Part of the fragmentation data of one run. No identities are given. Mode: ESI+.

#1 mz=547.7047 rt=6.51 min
- dominant (> 50 %): 420.0137
- intermediate (15–50 %): 360.0097; 421.0271; 422.0071
- minor (≤ 15 %): 208.0314; 232.9153; 233.9515; 234.9393; 272.9531; 292.9577; 294.9421; 299.8963; 333.0183; 335.0280; 360.9887; 362.0048; 460.0419; 461.0090; 462.0565; 483.0956; 529.1600; 531.0803

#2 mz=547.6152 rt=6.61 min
- dominant (> 50 %): 420.0284
- intermediate (15–50 %): 360.0085; 421.0349; 422.0291
- minor (≤ 15 %): 207.9750; 209.9851; 232.9481; 234.9447; 272.9533; 292.9633; 294.9621; 299.9919; 301.9539; 332.9924; 361.9741; 460.0401; 460.9993; 462.0416; 516.1425; 520.0918; 530.1839; 531.0514

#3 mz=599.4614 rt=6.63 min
- dominant (> 50 %): 474.9765; 581.0066
- intermediate (15–50 %): 446.0718; 555.1796; 582.0032; 582.9368
- minor (≤ 15 %): 418.0426; 434.0852; 435.1644; 445.0934; 446.9981; 449.0685; 476.1175; 477.1047; 493.0107; 511.7721; 514.4908; 535.9596; 540.9430; 565.0644; 574.4661; 580.0805

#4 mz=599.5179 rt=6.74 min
- dominant (> 50 %): 555.2178; 581.0345; 583.0666
- intermediate (15–50 %): 301.0801; 418.9596; 446.1432; 457.0895; 467.2070; 475.0037; 477.1491; 483.0345; 511.2155; 537.0729; 556.2408; 564.0861; 565.0121; 566.9506; 580.0999; 582.0519
- minor (≤ 15 %): 405.0526; 534.9756; 566.0770

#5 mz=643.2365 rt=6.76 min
- dominant (> 50 %): 488.1263; 624.1987
- intermediate (15–50 %): 196.0871; 325.0496; 351.0233; 478.1519; 479.1877; 557.2202; 581.2288; 599.2620; 600.2008; 613.1962; 623.0460; 625.0536
- minor (≤ 15 %): 352.1163; 459.2294; 489.1882; 511.1668; 582.2449; 625.9672; 630.9342; 641.4329

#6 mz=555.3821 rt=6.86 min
- dominant (> 50 %): 222.0725; 467.2364; 511.2531; 536.0212; 537.0396
- intermediate (15–50 %): 223.0729; 235.0957; 257.0480; 271.1194; 405.1159; 430.9993; 432.0665; 433.0903; 471.0290; 485.1474; 501.5551; 510.1257; 512.1841; 513.3036; 525.2352; 538.0233; 539.0764

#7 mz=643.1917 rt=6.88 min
- dominant (> 50 %): 599.2330; 624.2708; 624.9982
- intermediate (15–50 %): 196.0788; 214.1158; 427.2900; 428.2743; 479.1581; 493.1968; 505.0777; 511.1575; 521.4255; 555.2359; 556.1819; 581.0852; 595.3936; 600.2354; 609.0319; 623.1284; 625.2357; 626.0413; 641.3620

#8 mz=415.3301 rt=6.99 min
- dominant (> 50 %): 349.0679; 379.0587
- intermediate (15–50 %): 350.0764; 361.0477; 380.0449
- minor (≤ 15 %): 271.0535; 282.9842; 284.0106; 323.0724; 331.0690; 333.0828; 334.0922; 337.0764; 351.0916; 351.9799; 362.0530; 367.0953; 381.0548; 396.1860; 397.0486; 398.0790; 399.0797

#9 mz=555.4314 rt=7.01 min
- dominant (> 50 %): 433.0573; 511.1933
- intermediate (15–50 %): 221.9253; 254.1381; 303.0845; 407.1072; 432.0321; 465.9285; 467.2007; 493.1392; 495.2094; 509.0565; 510.0017; 513.1740; 521.1487; 536.0265; 536.4037; 536.8586; 537.1149; 538.0962; 539.0356; 546.3239

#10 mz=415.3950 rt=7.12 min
- dominant (> 50 %): 349.0648; 379.0591
- intermediate (15–50 %): 227.0783; 350.0663; 380.0833; 397.1418
- minor (≤ 15 %): 245.0986; 271.0939; 283.0059; 296.9596; 323.0513; 331.0574; 333.0646; 335.0660; 351.0706; 352.1871; 361.0763; 362.0644; 367.0783; 380.9873; 396.0986; 398.1200

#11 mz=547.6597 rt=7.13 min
- dominant (> 50 %): 420.0277
- intermediate (15–50 %): 359.9965; 362.0262; 421.0243; 422.0206
- minor (≤ 15 %): 232.8980; 234.9717; 292.9197; 294.9318; 300.0087; 333.0061; 341.9969; 360.9651; 378.0133; 402.0096; 460.1034; 462.0410; 487.0516; 489.0384; 520.0164; 529.1677; 531.0587

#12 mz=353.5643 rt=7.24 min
- dominant (> 50 %): 164.9965; 214.9521; 285.0269
- intermediate (15–50 %): 216.9647; 286.0296; 287.0111; 320.9633
- minor (≤ 15 %): 166.0425; 177.0533; 214.0844; 215.9677; 265.1468; 290.0046; 292.9345; 311.0023; 312.9912; 315.9594; 322.0229; 323.0301; 327.9554; 335.0803; 344.1393

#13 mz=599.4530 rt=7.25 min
- dominant (> 50 %): 555.1970; 581.1572; 582.9969
- intermediate (15–50 %): 271.9915; 273.0217; 303.0518; 325.0795; 403.2722; 436.3969; 448.1804; 467.2190; 476.9420; 493.0406; 511.1403; 536.9767; 539.2423; 545.1487; 552.0530; 555.9850; 572.4590; 579.9685; 582.1311

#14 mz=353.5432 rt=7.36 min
- dominant (> 50 %): 165.0523; 214.9676; 285.0141
- intermediate (15–50 %): 320.9884
- minor (≤ 15 %): 166.1108; 215.9626; 216.9470; 286.0165; 287.0392; 290.1667; 292.2370; 292.9482; 294.0530; 308.2289; 310.9352; 318.0852; 321.8730; 322.9614; 334.2255; 335.0413; 336.2357; 344.2039

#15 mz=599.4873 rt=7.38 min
- dominant (> 50 %): 580.1248; 581.1191; 582.9941
- intermediate (15–50 %): 467.2271; 555.2645; 579.1140; 582.0360
- minor (≤ 15 %): 285.0398; 301.0353; 328.1023; 433.9553; 473.0617; 473.9905; 474.9622; 511.1793; 537.1816; 538.2045; 549.9882; 556.0925; 565.0730; 589.9841; 593.0249

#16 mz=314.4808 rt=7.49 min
- dominant (> 50 %): 250.2609; 268.2692; 296.2061
- intermediate (15–50 %): 251.2139; 269.2503; 297.1768
- minor (≤ 15 %): 111.1093; 135.1005; 142.0220; 151.1549; 163.0711; 166.0959; 184.1160; 205.0528; 217.0216; 233.1948; 234.1690; 252.1798; 261.1468; 270.2206; 278.3029

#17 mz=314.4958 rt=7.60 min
- dominant (> 50 %): 250.2092; 268.2540; 296.1990
- intermediate (15–50 %): 269.2296
- minor (≤ 15 %): 121.1026; 123.1112; 135.1757; 137.1568; 149.1067; 163.1405; 173.1040; 203.0844; 208.1016; 233.1992; 251.2696; 252.2063; 266.2363; 267.2458; 270.3289; 278.2100; 279.2026; 297.2140

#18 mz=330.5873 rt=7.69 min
- dominant (> 50 %): 284.2516
- intermediate (15–50 %): 266.2180; 285.2854; 312.2284
- minor (≤ 15 %): 107.0611; 231.1824; 241.1859; 242.1075; 267.2357; 268.3328; 269.1957; 294.2153; 295.0985; 313.2344; 314.2347

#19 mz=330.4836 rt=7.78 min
- dominant (> 50 %): 266.2580; 284.2262
- intermediate (15–50 %): 312.2014
- minor (≤ 15 %): 231.2438; 241.1975; 267.1899; 268.3212; 285.2210; 294.2335; 313.2178; 314.2421

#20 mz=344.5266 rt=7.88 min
- dominant (> 50 %): 298.2678; 326.2579
- intermediate (15–50 %): 240.2239; 280.2436; 327.2448
- minor (≤ 15 %): 195.1834; 217.1226; 241.1909; 242.0798; 245.3014; 255.1809; 273.2538; 281.2130; 282.2487; 283.2625; 291.1955; 299.2498; 308.2656; 309.2682; 328.1979

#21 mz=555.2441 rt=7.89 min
- dominant (> 50 %): 330.2975; 537.0901; 539.0140
- intermediate (15–50 %): 300.9908; 314.2903; 331.2516; 419.9612; 465.0698; 483.0777; 495.0086; 511.2319; 512.1882; 513.1113; 518.9489; 519.1376; 536.2205; 538.1403; 544.0822; 544.5538; 546.0565
- minor (≤ 15 %): 401.1417; 535.1586

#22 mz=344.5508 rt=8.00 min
- dominant (> 50 %): 240.2099; 326.2459
- intermediate (15–50 %): 241.1876; 280.2321; 298.2166; 327.1996
- minor (≤ 15 %): 195.1409; 242.2845; 245.1239; 268.1885; 281.2221; 282.2162; 299.2618; 308.2626; 309.2773; 309.8005; 310.1972; 328.2177

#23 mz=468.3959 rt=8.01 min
- dominant (> 50 %): 332.2485
- intermediate (15–50 %): 333.2664
- minor (≤ 15 %): 314.2551; 315.2438; 332.7939; 334.0129

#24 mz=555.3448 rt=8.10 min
- dominant (> 50 %): 431.0365
- intermediate (15–50 %): 405.0147; 432.0207; 536.9918
- minor (≤ 15 %): 255.0429; 281.9993; 285.0739; 299.9393; 406.0845; 433.0095; 454.9957; 476.9948; 479.0555; 491.1024; 504.9826; 506.0546; 511.0965; 520.1959; 536.1281; 536.6416; 538.0310; 539.0181

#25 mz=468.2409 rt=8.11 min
- dominant (> 50 %): 332.2476
- intermediate (15–50 %): 314.2639; 333.2121
- minor (≤ 15 %): 268.9907; 315.3005; 330.2212; 331.3052; 332.8178; 333.7333; 406.3272; 423.2107; 431.2278; 435.9605; 448.2330; 449.1530; 449.3089; 449.9859; 450.2626; 451.2939; 457.4067; 459.2589; 460.0857

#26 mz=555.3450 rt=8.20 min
- dominant (> 50 %): 431.0312
- intermediate (15–50 %): 405.0506; 432.0427; 536.9378
- minor (≤ 15 %): 255.1328; 256.0458; 282.0078; 283.0401; 299.9949; 320.1031; 386.2746; 406.0369; 406.9605; 416.0245; 433.0814; 493.0153; 496.0113; 505.0024; 512.2404; 536.2816; 538.0232; 539.0310

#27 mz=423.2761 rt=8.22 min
- dominant (> 50 %): 295.1529; 351.0649; 369.0996
- intermediate (15–50 %): 157.1158; 223.0265; 251.0881; 259.0267; 277.1075; 345.1782; 350.0821; 378.2675; 385.1392; 402.8031; 403.1483; 404.2125; 405.1904; 406.0364; 406.2416; 407.3509
- minor (≤ 15 %): 144.0817; 245.9908; 370.1789

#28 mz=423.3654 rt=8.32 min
- dominant (> 50 %): 404.2215; 405.1056; 406.2125
- intermediate (15–50 %): 168.8743; 226.0725; 251.1454; 266.2879; 279.2039; 283.1039; 295.1413; 351.1128; 360.1208; 369.0838; 375.9625; 378.1346; 379.1978; 387.0638; 389.9969; 397.2064; 403.3966; 403.9458; 406.4574

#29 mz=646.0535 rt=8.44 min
- dominant (> 50 %): 330.2371
- intermediate (15–50 %): 314.2806; 331.2435; 332.2331; 644.2578
- minor (≤ 15 %): 250.2604; 255.0204; 266.2447; 267.2704; 268.2651; 284.2972; 285.1860; 296.2303; 312.2622; 315.0250; 315.2743; 333.3143; 346.1288; 609.3507; 626.2587; 628.0264; 629.0485

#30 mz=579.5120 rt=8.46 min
- dominant (> 50 %): 547.0275
- intermediate (15–50 %): 548.0040
- minor (≤ 15 %): 405.0366; 488.9712; 495.0577; 500.9795; 516.9841; 519.0531; 521.0078; 528.9609; 529.9865; 535.0448; 536.0242; 536.9708; 539.0919; 545.0493; 548.9972; 553.0686; 563.0645

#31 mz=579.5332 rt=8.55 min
- dominant (> 50 %): 324.0015; 547.0386
- intermediate (15–50 %): 293.0916; 325.0750; 535.0546; 548.0175; 563.0000
- minor (≤ 15 %): 275.1407; 294.0803; 317.1014; 338.0210; 358.9071; 521.0049; 529.0436; 533.1817; 533.9039; 539.0302; 549.0138; 553.0212; 560.0831; 561.1520; 562.1215

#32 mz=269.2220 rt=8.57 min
- dominant (> 50 %): 250.1687
- intermediate (15–50 %): 122.9289; 137.1261; 169.0844; 209.0222; 238.9904; 251.1770
- minor (≤ 15 %): 108.0830; 119.0524; 131.1156; 133.1144; 162.9283; 173.0215; 210.8968; 213.0220; 225.0535; 226.0052; 233.1411; 235.1156; 248.9964; 251.9602; 253.9189

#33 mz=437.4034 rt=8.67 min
- dominant (> 50 %): 303.0307
- minor (≤ 15 %): 137.9593; 169.0524; 200.9887; 213.0201; 230.9285; 236.1469; 243.0845; 258.9897; 277.1780; 288.0219; 299.0841; 303.9321; 304.0822; 338.2407; 377.1782; 378.1864; 399.9923; 408.1219; 418.4282

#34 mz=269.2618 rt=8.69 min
- dominant (> 50 %): 250.1967; 251.1596
- intermediate (15–50 %): 103.0531; 207.0218; 212.8972; 249.0840
- minor (≤ 15 %): 197.0830

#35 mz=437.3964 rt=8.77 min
- dominant (> 50 %): 303.0438
- intermediate (15–50 %): 420.3054
- minor (≤ 15 %): 140.1086; 182.0218; 259.0695; 304.0767; 307.0842; 340.9913; 347.2130; 368.0219; 374.4153; 376.0083; 381.2867; 383.7723; 393.3593; 407.0714; 407.9654; 418.1108; 419.0771; 419.2283; 420.8989; 429.1468

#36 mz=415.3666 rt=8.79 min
- dominant (> 50 %): 119.1104
- intermediate (15–50 %): 133.0332; 295.0560; 396.0636; 397.0628
- minor (≤ 15 %): 117.0923; 120.0261; 126.9929; 247.0406; 277.0656; 279.1047; 283.0598; 293.0286; 312.1099; 321.0674; 355.1050; 368.2850; 395.2327; 396.4198; 397.2858; 398.3405; 399.0359

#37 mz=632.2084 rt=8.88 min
- dominant (> 50 %): 314.2565; 332.2501
- intermediate (15–50 %): 333.2661
- minor (≤ 15 %): 250.2524; 251.2810; 268.2098; 269.2571; 283.0675; 296.2367; 297.1388; 301.0895; 302.0656; 315.2609; 332.7736; 334.3298; 555.4594

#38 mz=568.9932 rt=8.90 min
- dominant (> 50 %): 282.0130; 445.0141; 549.1259; 550.9573
- intermediate (15–50 %): 269.0115; 282.9925; 299.9762; 445.9998; 531.0571; 532.0562; 550.0460; 550.2739; 550.6116; 551.8428
- minor (≤ 15 %): 270.0306; 270.9985; 300.9229; 419.1575; 491.0859; 519.0494; 549.5200; 552.0520

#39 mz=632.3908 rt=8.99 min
- dominant (> 50 %): 314.2440; 332.2340
- intermediate (15–50 %): 333.2582
- minor (≤ 15 %): 250.2272; 251.1963; 268.2158; 283.0170; 296.1851; 301.0759; 315.2698; 332.8361; 336.9594; 613.2955; 614.3150; 615.2260

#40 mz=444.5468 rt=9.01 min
- dominant (> 50 %): 426.3011
- intermediate (15–50 %): 314.2385; 331.2393; 332.2634; 384.2944; 398.3123; 425.2315; 427.3347; 428.3146
- minor (≤ 15 %): 315.2408; 330.2547; 332.9246; 333.2526; 338.3366; 366.2772; 380.3354; 382.3363; 385.3301; 394.2930; 399.3305; 408.3264; 436.1500

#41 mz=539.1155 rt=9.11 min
- dominant (> 50 %): 389.0551; 415.0333
- intermediate (15–50 %): 363.9998; 390.0756; 416.0565
- minor (≤ 15 %): 261.0588; 331.1696; 344.2554; 365.0142; 388.0758; 390.9736; 407.1695; 414.0020; 477.0943; 507.0552; 519.2028; 520.0293; 520.2288; 520.9919; 521.2891; 522.0034; 523.0228

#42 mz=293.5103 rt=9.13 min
- dominant (> 50 %): 137.0483; 165.0426; 275.1547; 277.2023
- intermediate (15–50 %): 109.0825; 167.0736; 173.1107; 239.0814; 259.1243
- minor (≤ 15 %): 121.0864; 139.1165; 149.1058; 159.1569; 163.0891; 175.1055; 191.1182; 205.0582; 217.1250; 229.1513; 231.2307; 241.2545; 257.1374

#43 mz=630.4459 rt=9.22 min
- dominant (> 50 %): 330.2394
- intermediate (15–50 %): 331.2362
- minor (≤ 15 %): 266.2088; 267.2924; 284.2725; 285.2812; 300.9933; 312.2566; 313.1251; 332.3993; 406.0858; 587.1780; 611.0349; 612.1918; 613.1332

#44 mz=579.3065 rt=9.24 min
- dominant (> 50 %): 561.0538
- intermediate (15–50 %): 562.0314
- minor (≤ 15 %): 469.1286; 505.0380; 509.0548; 517.0896; 518.1177; 519.1332; 520.1292; 531.0765; 533.1337; 535.0997; 536.0922; 537.1117; 547.0482; 548.0409; 548.9389; 549.1413; 550.0059; 551.0714; 552.0580; 563.0474

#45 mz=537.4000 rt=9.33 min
- dominant (> 50 %): 505.0204; 506.0433
- intermediate (15–50 %): 387.0577; 493.1023; 507.0428
- minor (≤ 15 %): 346.0363; 346.9806; 368.9946; 388.0762; 389.1051; 461.0706; 463.0854; 477.0192; 478.0600; 481.0659; 494.0515; 495.0661; 508.0761; 509.0142; 510.0602; 522.0142; 522.9521

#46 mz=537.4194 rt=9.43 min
- dominant (> 50 %): 505.0142; 506.0330
- intermediate (15–50 %): 387.0493; 493.0794; 507.0335
- minor (≤ 15 %): 340.9397; 346.0182; 368.8942; 388.0581; 389.0814; 415.0604; 461.1808; 463.0162; 464.0840; 477.0576; 479.1139; 494.0499; 495.1054; 507.9983; 509.0399; 522.0215; 523.0308

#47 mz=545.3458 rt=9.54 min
- dominant (> 50 %): 471.0698; 502.0637
- intermediate (15–50 %): 429.0821; 459.0926; 470.0785; 472.0662; 487.0485; 503.0620
- minor (≤ 15 %): 427.0130; 430.0663; 441.0246; 456.0752; 460.0882; 473.0882; 485.0871; 488.0518; 489.0829; 501.0318; 504.0872; 513.0134; 528.1617; 529.0017

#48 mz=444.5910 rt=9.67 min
- dominant (> 50 %): 384.2823; 398.2750
- intermediate (15–50 %): 399.3029; 426.2809
- minor (≤ 15 %): 132.0487; 158.0881; 338.2758; 338.4111; 339.2529; 348.2509; 366.2599; 367.3249; 380.2751; 381.3454; 383.3768; 385.2725; 386.3106; 400.3372; 408.2023; 410.1791; 427.3230; 428.3105

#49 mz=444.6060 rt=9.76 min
- dominant (> 50 %): 384.2622; 398.3086
- intermediate (15–50 %): 380.3514; 399.3407; 426.2340
- minor (≤ 15 %): 313.1886; 332.2719; 338.2950; 366.3464; 367.2313; 369.0531; 381.3597; 382.1339; 385.2493; 386.2195; 397.3166; 400.2992; 407.2533; 408.2842; 425.2385; 427.2476; 428.3234

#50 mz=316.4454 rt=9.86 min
- dominant (> 50 %): 270.2745; 298.2559
- intermediate (15–50 %): 252.3051; 299.2551
- minor (≤ 15 %): 235.2516; 253.2545; 271.2703; 296.3210

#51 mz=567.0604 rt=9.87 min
- dominant (> 50 %): 270.0256; 312.0634
- intermediate (15–50 %): 311.0121; 313.0596; 537.9766; 538.9943
- minor (≤ 15 %): 255.9653; 269.0156; 271.0654; 297.9565; 418.1473; 444.9969; 515.1166; 531.0388; 540.0245; 540.8283; 548.0966; 548.3391; 549.0593; 549.2271; 550.1442; 554.3976

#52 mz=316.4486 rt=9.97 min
- dominant (> 50 %): 270.2839; 298.2456
- intermediate (15–50 %): 252.2387; 299.2541
- minor (≤ 15 %): 109.1068; 253.2865; 271.2611; 296.3038

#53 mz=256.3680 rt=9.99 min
- dominant (> 50 %): 226.9920
- intermediate (15–50 %): 210.0192; 228.1190
- minor (≤ 15 %): 109.1020; 110.1150; 134.8965; 171.0804; 205.0526; 219.1458; 237.1466; 237.9868; 238.1798; 240.9360

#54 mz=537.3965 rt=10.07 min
- dominant (> 50 %): 509.0969
- intermediate (15–50 %): 495.0521; 510.0246
- minor (≤ 15 %): 198.0283; 415.0405; 439.1028; 496.0682; 497.0834; 504.9973; 508.0277; 511.0234

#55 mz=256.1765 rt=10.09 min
- dominant (> 50 %): 227.0083
- intermediate (15–50 %): 237.2409
- minor (≤ 15 %): 146.9901; 153.0532; 187.0530; 195.1772; 209.9679; 219.0741; 219.2283; 226.0490; 228.0152; 231.7353; 238.1551; 253.7389

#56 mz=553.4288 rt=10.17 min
- dominant (> 50 %): 429.0442
- intermediate (15–50 %): 403.0800; 430.0634
- minor (≤ 15 %): 402.0726; 404.0866; 405.1560; 428.0294; 431.0002; 447.0505; 448.0338; 508.0082; 509.0093; 510.0150; 510.9883; 536.5401

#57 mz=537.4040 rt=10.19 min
- dominant (> 50 %): 509.0603
- intermediate (15–50 %): 495.0928; 505.0096; 510.0644
- minor (≤ 15 %): 199.0677; 387.0017; 389.0414; 415.0490; 425.1703; 465.1862; 466.1729; 478.0208; 493.2013; 496.0119; 498.7095; 503.0759; 505.9482; 508.1392; 511.0443; 519.1553; 520.9891; 521.9019

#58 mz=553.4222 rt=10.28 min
- dominant (> 50 %): 429.0466
- intermediate (15–50 %): 403.0957; 430.0559
- minor (≤ 15 %): 402.0585; 404.1279; 405.0716; 428.0789; 431.0051; 447.1316; 467.2119; 479.0593; 506.0399; 509.1606; 511.1142; 520.9644; 533.2688; 534.1702; 535.0494; 535.2837; 536.1259; 537.0550; 544.2762

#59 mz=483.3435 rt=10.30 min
- dominant (> 50 %): 465.0299
- intermediate (15–50 %): 341.2659; 464.2469; 466.0530
- minor (≤ 15 %): 277.1234; 283.1041; 315.0640; 339.2919; 340.2701; 355.0837; 372.2172; 421.3061; 423.3164; 425.2967; 437.4160; 439.1302; 441.0963; 446.1937; 451.3443; 463.2287; 467.0859; 467.2800

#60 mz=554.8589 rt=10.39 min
- dominant (> 50 %): 509.0756
- intermediate (15–50 %): 429.0161; 510.0912
- minor (≤ 15 %): 284.9932; 403.0625; 404.0769; 430.0204; 439.1052; 440.1365; 467.0811; 468.0641; 477.0227; 478.1077; 491.1098; 494.9631; 508.0790; 511.0877; 519.0109; 536.0906; 536.9899; 538.0159; 539.0441

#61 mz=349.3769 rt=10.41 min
- dominant (> 50 %): 331.1761
- intermediate (15–50 %): 206.2405; 313.1794; 317.1394; 338.1786
- minor (≤ 15 %): 115.8967; 169.9647; 176.9307; 193.1468; 210.9903; 219.1469; 225.1469; 239.8656; 245.9122; 247.8967; 283.2094; 297.3542; 303.0444; 303.9951; 318.2504; 330.0221; 335.1315

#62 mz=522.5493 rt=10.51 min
- dominant (> 50 %): 504.3412
- intermediate (15–50 %): 184.0217; 505.3171
- minor (≤ 15 %): 184.9902; 428.0828; 445.2466; 474.9570; 506.2747; 506.4085; 509.8336

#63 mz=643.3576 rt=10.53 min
- dominant (> 50 %): 349.1019; 365.1306; 435.1436; 485.1043; 599.2357; 624.3480; 626.1551
- intermediate (15–50 %): 196.1385; 317.1060; 366.1288; 448.2016; 454.3271; 486.1113; 555.1730; 581.2993; 582.3279; 591.4664; 615.2689; 623.3682; 625.0947; 625.4178; 626.4279

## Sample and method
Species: Fungi
Instrument: amaZon X
Study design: Crude extracts of many fungal strains isolated from plant root endosphere were profiled by UPLC-ESI-MS/MS for chemotaxonomy. Each run is a different strain in pure culture.
Preparation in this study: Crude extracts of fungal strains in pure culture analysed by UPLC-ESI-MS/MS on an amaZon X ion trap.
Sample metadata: setting: root endosphere isolate; material: crude extract of pure fungal culture; method: UPLC-ESI-MS/MS, amaZon X
Project: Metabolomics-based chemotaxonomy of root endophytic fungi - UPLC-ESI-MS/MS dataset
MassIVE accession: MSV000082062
